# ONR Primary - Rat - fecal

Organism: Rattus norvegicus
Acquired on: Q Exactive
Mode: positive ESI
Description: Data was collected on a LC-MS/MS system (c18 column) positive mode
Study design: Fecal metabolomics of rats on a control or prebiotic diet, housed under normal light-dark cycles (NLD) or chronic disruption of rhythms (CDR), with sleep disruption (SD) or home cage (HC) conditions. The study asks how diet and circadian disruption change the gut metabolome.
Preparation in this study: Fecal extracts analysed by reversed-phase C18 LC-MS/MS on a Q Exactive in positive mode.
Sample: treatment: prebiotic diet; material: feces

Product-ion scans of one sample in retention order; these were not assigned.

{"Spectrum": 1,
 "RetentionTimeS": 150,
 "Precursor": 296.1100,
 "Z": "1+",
 "peaks": [[55.055, 103], [70.065, 77], [78.052, 50], [83.049, 64], [84.081, 130], [94.863, 52], [101.060, 97], [121.065, 52], [136.076, 61], [232.928, 130], [250.108, 64], [278.101, 118], [296.113, 999]]}

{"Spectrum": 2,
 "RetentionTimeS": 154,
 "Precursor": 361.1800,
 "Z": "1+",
 "peaks": [[55.055, 335], [70.065, 441], [75.921, 352], [83.075, 461], [84.081, 917], [108.983, 405], [161.071, 999], [242.098, 422], [261.123, 863]]}

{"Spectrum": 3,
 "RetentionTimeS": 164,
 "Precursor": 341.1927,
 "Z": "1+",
 "peaks": [[84.081, 107], [120.964, 25], [190.205, 28], [220.203, 31], [320.854, 28], [341.193, 999]]}

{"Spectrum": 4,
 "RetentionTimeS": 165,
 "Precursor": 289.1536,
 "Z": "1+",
 "peaks": [[84.081, 162], [90.977, 999], [98.918, 122], [144.102, 147], [289.155, 871]]}

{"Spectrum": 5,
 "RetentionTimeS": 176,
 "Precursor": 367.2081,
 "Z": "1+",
 "peaks": [[64.963, 15], [81.902, 18], [84.081, 30], [89.042, 26], [102.870, 21], [251.018, 18], [267.113, 43], [367.210, 999]]}

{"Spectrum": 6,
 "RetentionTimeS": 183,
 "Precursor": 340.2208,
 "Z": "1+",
 "peaks": [[182.049, 186], [208.029, 80], [253.188, 89], [310.210, 101], [340.221, 999]]}

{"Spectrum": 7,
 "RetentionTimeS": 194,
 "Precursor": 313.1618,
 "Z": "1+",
 "peaks": [[82.991, 61], [84.960, 105], [126.092, 95], [170.955, 75], [189.781, 62], [192.911, 104], [248.902, 390], [266.910, 158], [313.161, 999]]}

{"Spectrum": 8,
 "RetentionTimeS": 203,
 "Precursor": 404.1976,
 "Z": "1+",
 "peaks": [[148.073, 210], [202.084, 999], [203.086, 34], [315.913, 32], [319.230, 39], [327.167, 361]]}

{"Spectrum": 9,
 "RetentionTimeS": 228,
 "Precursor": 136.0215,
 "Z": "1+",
 "peaks": [[51.946, 16], [55.935, 23], [70.942, 30], [79.054, 47], [81.070, 25], [91.054, 36], [93.070, 27], [107.049, 27], [107.085, 41], [111.968, 22], [136.022, 999]]}

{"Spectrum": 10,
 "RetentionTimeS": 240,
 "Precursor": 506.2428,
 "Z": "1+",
 "peaks": [[84.960, 28], [97.065, 33], [134.045, 35], [154.086, 33], [159.117, 45], [313.177, 47], [383.191, 69], [401.201, 48], [419.211, 179], [437.219, 52], [465.215, 248], [483.226, 999], [484.229, 144], [501.238, 61]]}

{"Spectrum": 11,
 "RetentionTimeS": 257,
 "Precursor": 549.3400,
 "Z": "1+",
 "peaks": [[67.990, 29], [107.064, 33], [119.117, 30], [184.022, 32], [212.027, 33], [241.035, 30], [285.159, 36], [299.174, 367], [300.182, 999], [301.186, 71], [424.260, 55], [425.267, 69], [426.328, 37], [549.347, 354]]}

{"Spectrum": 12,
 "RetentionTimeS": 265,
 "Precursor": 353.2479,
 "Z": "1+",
 "peaks": [[121.102, 59], [131.086, 67], [145.102, 87], [157.101, 299], [171.117, 60], [183.116, 61], [211.148, 218], [225.164, 62], [245.153, 68], [252.186, 59], [271.167, 59], [317.225, 75], [335.238, 297], [353.250, 999]]}

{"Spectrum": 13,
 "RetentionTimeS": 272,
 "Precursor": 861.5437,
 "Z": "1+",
 "peaks": [[431.278, 163], [453.259, 999], [454.265, 101], [593.215, 22]]}

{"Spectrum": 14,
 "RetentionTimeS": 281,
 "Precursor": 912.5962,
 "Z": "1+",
 "peaks": [[431.277, 863], [432.281, 75], [504.312, 999], [505.312, 146]]}

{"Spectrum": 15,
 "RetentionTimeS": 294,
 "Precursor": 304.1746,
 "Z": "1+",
 "peaks": [[90.977, 186], [113.060, 999], [127.137, 52], [143.084, 42], [180.102, 235], [214.112, 82], [223.117, 270], [232.122, 56]]}

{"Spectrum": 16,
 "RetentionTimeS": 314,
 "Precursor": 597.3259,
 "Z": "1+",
 "peaks": [[133.934, 67], [180.102, 999], [228.101, 727], [248.259, 76], [334.858, 75], [341.185, 885], [369.182, 301]]}

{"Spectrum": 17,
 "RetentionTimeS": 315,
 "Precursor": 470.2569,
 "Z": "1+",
 "peaks": [[80.948, 25], [429.232, 276], [430.236, 26], [447.242, 999], [448.246, 134]]}

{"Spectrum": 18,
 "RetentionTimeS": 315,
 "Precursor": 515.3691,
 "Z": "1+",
 "peaks": [[64.080, 57], [77.886, 51], [119.152, 54], [133.102, 56], [136.900, 55], [171.138, 288], [174.809, 58], [251.230, 50], [451.529, 58], [460.844, 58], [515.376, 999]]}

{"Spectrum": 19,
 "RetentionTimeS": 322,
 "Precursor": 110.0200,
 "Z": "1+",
 "peaks": [[67.055, 63], [72.937, 31], [77.999, 123], [86.007, 24], [87.004, 999], [88.004, 158], [90.948, 22], [96.009, 115], [97.010, 73]]}

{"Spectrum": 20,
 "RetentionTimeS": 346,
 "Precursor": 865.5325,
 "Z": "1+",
 "peaks": [[80.948, 999], [311.063, 22], [437.264, 155], [438.267, 22], [473.240, 292], [474.244, 27]]}

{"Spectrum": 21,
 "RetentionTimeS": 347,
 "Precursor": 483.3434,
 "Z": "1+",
 "peaks": [[167.980, 21], [184.073, 64], [211.848, 14], [315.285, 13], [423.190, 30], [437.265, 205], [438.269, 23], [483.346, 999]]}

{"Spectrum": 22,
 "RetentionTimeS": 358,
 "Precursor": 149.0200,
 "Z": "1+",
 "peaks": [[65.039, 42], [83.975, 43], [93.070, 100], [107.085, 47], [108.045, 79], [121.029, 102], [125.961, 46], [149.023, 999]]}

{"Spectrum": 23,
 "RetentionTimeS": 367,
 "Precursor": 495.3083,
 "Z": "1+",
 "peaks": [[184.073, 999], [205.083, 119], [296.857, 68], [453.313, 72], [495.303, 680]]}

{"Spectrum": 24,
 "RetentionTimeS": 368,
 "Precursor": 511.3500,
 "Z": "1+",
 "peaks": [[90.977, 44], [108.081, 55], [117.916, 33], [123.017, 33], [150.092, 37], [158.935, 37], [168.102, 700], [203.143, 42], [219.174, 999], [275.174, 53], [293.185, 379], [373.684, 36], [422.916, 38], [435.686, 38]]}

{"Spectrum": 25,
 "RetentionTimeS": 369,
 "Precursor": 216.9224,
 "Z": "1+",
 "peaks": [[80.948, 999], [90.977, 301], [151.941, 109]]}

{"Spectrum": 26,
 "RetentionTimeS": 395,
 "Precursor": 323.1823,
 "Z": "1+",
 "peaks": [[138.842, 57], [211.059, 230], [250.864, 55], [323.182, 999]]}

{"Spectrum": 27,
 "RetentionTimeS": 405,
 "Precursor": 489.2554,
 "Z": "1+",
 "peaks": [[82.945, 206], [90.977, 346], [100.894, 39], [272.766, 46], [421.268, 999], [422.273, 82], [449.030, 41], [489.254, 180]]}

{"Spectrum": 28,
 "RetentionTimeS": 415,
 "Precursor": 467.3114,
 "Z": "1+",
 "peaks": [[50.952, 45], [64.978, 71], [122.852, 64], [245.000, 87], [317.245, 242], [318.249, 90], [341.269, 66], [379.675, 77], [400.234, 71], [449.868, 68], [467.312, 999]]}

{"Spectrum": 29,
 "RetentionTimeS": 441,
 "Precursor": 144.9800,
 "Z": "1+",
 "peaks": [[62.929, 195], [103.955, 130], [120.965, 23], [121.966, 999], [144.982, 55]]}

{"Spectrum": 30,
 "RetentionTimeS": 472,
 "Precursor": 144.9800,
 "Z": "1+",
 "peaks": [[62.929, 191], [103.956, 121], [121.966, 999], [144.982, 60]]}

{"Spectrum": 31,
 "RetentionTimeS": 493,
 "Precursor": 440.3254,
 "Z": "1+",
 "peaks": [[78.055, 12], [81.957, 17], [90.977, 70], [158.034, 195], [278.060, 16], [305.281, 75], [329.984, 16], [345.328, 16], [440.326, 999]]}

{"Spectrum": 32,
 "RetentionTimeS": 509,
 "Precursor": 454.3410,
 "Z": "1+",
 "peaks": [[90.977, 11], [172.049, 158], [182.895, 10], [213.088, 17], [305.282, 102], [313.667, 10], [454.342, 999]]}

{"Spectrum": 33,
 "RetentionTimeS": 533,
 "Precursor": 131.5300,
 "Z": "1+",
 "peaks": [[78.999, 38], [87.004, 120], [88.004, 999], [89.002, 194], [97.010, 530], [98.007, 98], [100.015, 27], [106.015, 32], [111.020, 50], [113.964, 61], [115.964, 235], [116.972, 41], [117.959, 46]]}

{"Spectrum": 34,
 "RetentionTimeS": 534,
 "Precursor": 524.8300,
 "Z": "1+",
 "peaks": [[184.889, 999], [204.073, 67], [252.876, 784], [320.864, 476]]}

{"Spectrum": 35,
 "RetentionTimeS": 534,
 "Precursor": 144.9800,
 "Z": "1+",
 "peaks": [[62.929, 192], [103.955, 119], [121.966, 999], [144.982, 65]]}

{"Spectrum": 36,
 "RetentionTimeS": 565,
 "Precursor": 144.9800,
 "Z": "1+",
 "peaks": [[62.929, 184], [103.956, 105], [121.966, 999], [144.982, 71]]}

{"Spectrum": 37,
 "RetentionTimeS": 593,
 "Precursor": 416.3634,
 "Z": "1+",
 "peaks": [[51.944, 30], [80.004, 37], [123.081, 38], [135.080, 46], [150.068, 204], [151.075, 999], [152.081, 67], [161.895, 41], [177.091, 53], [191.107, 236], [334.344, 39], [416.364, 482]]}

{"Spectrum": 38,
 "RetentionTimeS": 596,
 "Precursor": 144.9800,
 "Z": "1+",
 "peaks": [[62.929, 174], [103.955, 119], [121.966, 999], [144.982, 67]]}

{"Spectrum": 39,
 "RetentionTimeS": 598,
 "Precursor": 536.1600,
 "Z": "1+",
 "peaks": [[73.047, 112], [91.057, 214], [149.045, 200], [167.055, 412], [223.063, 52], [225.043, 62], [239.095, 88], [281.051, 101], [283.031, 58], [299.061, 999], [300.061, 92], [344.977, 110], [359.029, 68], [415.037, 88]]}

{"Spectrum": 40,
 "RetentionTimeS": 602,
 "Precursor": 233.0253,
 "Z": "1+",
 "peaks": [[87.977, 530], [104.008, 999], [105.004, 71], [147.014, 277]]}

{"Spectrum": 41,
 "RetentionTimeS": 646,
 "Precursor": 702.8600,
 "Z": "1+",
 "peaks": [[59.050, 59], [66.077, 33], [90.977, 457], [158.964, 565], [205.886, 41], [226.951, 999], [362.927, 147], [543.176, 54], [566.176, 44]]}

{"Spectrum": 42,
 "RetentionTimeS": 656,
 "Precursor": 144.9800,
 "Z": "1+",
 "peaks": [[62.929, 174], [103.956, 119], [121.966, 999], [144.982, 59]]}

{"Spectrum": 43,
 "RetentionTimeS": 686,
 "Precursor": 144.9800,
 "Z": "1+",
 "peaks": [[62.929, 195], [103.955, 131], [121.966, 999], [144.982, 61]]}

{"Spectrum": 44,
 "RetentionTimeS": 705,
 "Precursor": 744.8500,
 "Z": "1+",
 "peaks": [[64.978, 653], [90.977, 60], [158.964, 61], [200.952, 999], [226.952, 61], [336.927, 215], [404.915, 38]]}

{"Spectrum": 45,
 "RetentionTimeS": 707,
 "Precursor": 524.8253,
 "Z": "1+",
 "peaks": [[184.889, 999], [185.889, 58], [252.876, 653], [253.877, 40], [320.863, 290]]}

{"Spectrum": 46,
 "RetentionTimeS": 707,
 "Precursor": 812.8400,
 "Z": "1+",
 "peaks": [[64.978, 486], [90.977, 150], [158.964, 100], [200.952, 999], [226.952, 66], [336.927, 236], [404.913, 28]]}

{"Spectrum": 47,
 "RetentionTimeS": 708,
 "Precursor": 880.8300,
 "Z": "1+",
 "peaks": [[64.978, 403], [79.889, 27], [90.977, 141], [158.964, 56], [200.952, 999], [226.951, 102], [336.926, 198], [404.916, 34], [472.907, 32], [554.191, 29], [558.630, 27]]}
